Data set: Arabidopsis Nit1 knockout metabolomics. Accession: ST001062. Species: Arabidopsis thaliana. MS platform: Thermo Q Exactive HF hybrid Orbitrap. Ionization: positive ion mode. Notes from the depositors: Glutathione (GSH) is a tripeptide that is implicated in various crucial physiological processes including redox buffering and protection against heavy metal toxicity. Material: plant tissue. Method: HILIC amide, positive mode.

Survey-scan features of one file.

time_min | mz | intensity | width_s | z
8.49 | 263.2538 | 1.7e6 | 3 | -
8.49 | 128.2565 | 1.5e6 | 4 | -
8.50 | 144.9201 | 3.0e6 | 4 | -
8.50 | 293.1460 | 8.4e6 | 4 | -
8.50 | 247.0580 | 4.5e6 | 3 | -
8.51 | 171.0766 | 1.0e7 | 3 | -
8.51 | 149.2808 | 4.1e6 | 3 | -
8.51 | 393.1272 | 4.1e6 | 3 | -
8.51 | 128.2579 | 2.1e6 | 4 | -
8.51 | 131.8805 | 2.0e6 | 4 | -
8.52 | 102.0551 | 8.5e6 | 5 | -
8.52 | 135.0814 | 8.1e6 | 4 | -
8.52 | 129.0660 | 5.3e6 | 4 | -
8.52 | 144.9222 | 4.3e6 | 4 | -
8.52 | 147.5679 | 3.5e6 | 3 | -
8.52 | 146.5869 | 3.4e6 | 5 | -
8.52 | 125.0003 | 2.3e6 | 2 | -
8.52 | 130.4585 | 1.3e6 | 2 | -
8.52 | 344.0916 | 8.6e6 | 4 | -
8.52 | 151.1016 | 1.9e6 | 4 | -
8.53 | 129.6442 | 1.4e6 | 2 | -
8.54 | 356.1192 | 3.8e6 | 2 | -
8.54 | 485.1619 | 3.6e6 | 2 | -
8.54 | 83.0605 | 1.5e6 | 4 | -
8.54 | 129.6429 | 1.5e6 | 5 | -
8.54 | 130.0583 | 2.7e6 | 7 | -
8.54 | 153.1116 | 1.2e6 | 4 | -
8.55 | 323.1314 | 6.8e6 | 3 | -
8.55 | 345.0950 | 1.2e6 | 4 | -
8.56 | 147.0711 | 8.8e6 | 5 | -
8.56 | 278.1173 | 6.6e6 | 3 | -
8.56 | 117.0296 | 5.5e6 | 3 | -
8.56 | 353.1169 | 3.8e6 | 2 | -
8.56 | 258.2180 | 1.9e6 | 2 | -
8.56 | 212.1760 | 3.7e6 | 2 | -
8.56 | 178.0591 | 2.6e6 | 3 | -
8.56 | 261.1084 | 2.1e6 | 3 | -
8.56 | 230.1867 | 1.6e6 | 3 | -
8.57 | 244.1296 | 3.0e6 | 3 | -
8.57 | 120.0657 | 2.2e6 | 12 | -
8.57 | 243.0979 | 1.2e6 | 4 | -
8.59 | 346.1250 | 2.8e6 | 3 | -
8.59 | 219.0979 | 1.0e7 | 3 | -
8.59 | 199.0440 | 3.9e6 | 6 | -
8.59 | 360.1505 | 2.4e6 | 4 | -
8.59 | 457.1123 | 1.8e6 | 4 | -
8.59 | 224.1131 | 1.5e6 | 4 | -
8.59 | 83.0605 | 1.4e6 | 2 | -
8.59 | 172.0720 | 1.3e6 | 3 | -
8.59 | 448.1665 | 1.2e6 | 2 | -
8.59 | 275.1242 | 1.2e6 | 5 | -
8.60 | 265.1034 | 7.3e6 | 4 | 1
8.60 | 293.1348 | 3.6e6 | 3 | -
8.60 | 198.0893 | 3.1e6 | 3 | -
8.60 | 215.0180 | 2.9e6 | 5 | -
8.60 | 256.1296 | 2.8e6 | 4 | -
8.60 | 286.2130 | 2.7e6 | 2 | -
8.60 | 118.0864 | 2.5e6 | 6 | -
8.60 | 132.0480 | 2.3e6 | 13 | -
8.60 | 230.1140 | 2.1e6 | 3 | -
8.60 | 294.1663 | 2.0e6 | 3 | -
8.60 | 288.1418 | 1.9e6 | 3 | -
8.60 | 375.0989 | 1.6e6 | 5 | -
8.60 | 163.0902 | 1.4e6 | 4 | -
8.60 | 235.0928 | 1.4e6 | 3 | -
8.60 | 249.1084 | 1.3e6 | 3 | -
8.60 | 247.0930 | 1.3e6 | 4 | -
8.60 | 221.1135 | 1.2e6 | 2 | -
8.61 | 74.0966 | 1.9e6 | 6 | -
8.61 | 98.0602 | 1.3e6 | 7 | -
8.61 | 138.5964 | 3.7e6 | 2 | -
8.61 | 242.1867 | 2.2e6 | 3 | -
8.61 | 142.0978 | 2.0e6 | 4 | -
8.61 | 216.0950 | 1.1e6 | 4 | -
8.62 | 133.0538 | 6.9e6 | 4 | -
8.62 | 309.1158 | 5.9e6 | 4 | -
8.62 | 276.1857 | 4.4e6 | 2 | -
8.62 | 240.0903 | 1.2e6 | 3 | -
8.63 | 150.0762 | 5.7e6 | 3 | -
8.64 | 171.0169 | 2.2e6 | 3 | -
8.64 | 131.2050 | 2.8e6 | 3 | -
8.64 | 134.9558 | 2.7e6 | 3 | -
8.65 | 70.0289 | 6.7e6 | 4 | -
8.65 | 98.0238 | 5.5e6 | 3 | -
8.65 | 155.0428 | 4.2e6 | 5 | -
8.65 | 475.1775 | 2.9e6 | 4 | -
8.65 | 132.6397 | 2.9e6 | 2 | -
8.65 | 133.4836 | 2.9e6 | 2 | -
8.65 | 360.1402 | 1.4e6 | 2 | -
8.65 | 157.0610 | 1.4e6 | 3 | -
8.65 | 499.1356 | 6.7e6 | 3 | 1
8.65 | 302.1353 | 1.4e6 | 6 | -
8.66 | 163.0715 | 1.7e6 | 3 | -
8.67 | 280.1143 | 1.9e6 | 3 | -
8.67 | 147.5664 | 2.3e6 | 2 | -
8.67 | 293.1169 | 2.1e6 | 2 | -
8.67 | 153.0919 | 1.9e6 | 2 | -
8.68 | 385.1292 | 5.2e6 | 3 | 1
8.68 | 131.0341 | 4.2e6 | 3 | -
8.68 | 145.1452 | 3.9e6 | 3 | -
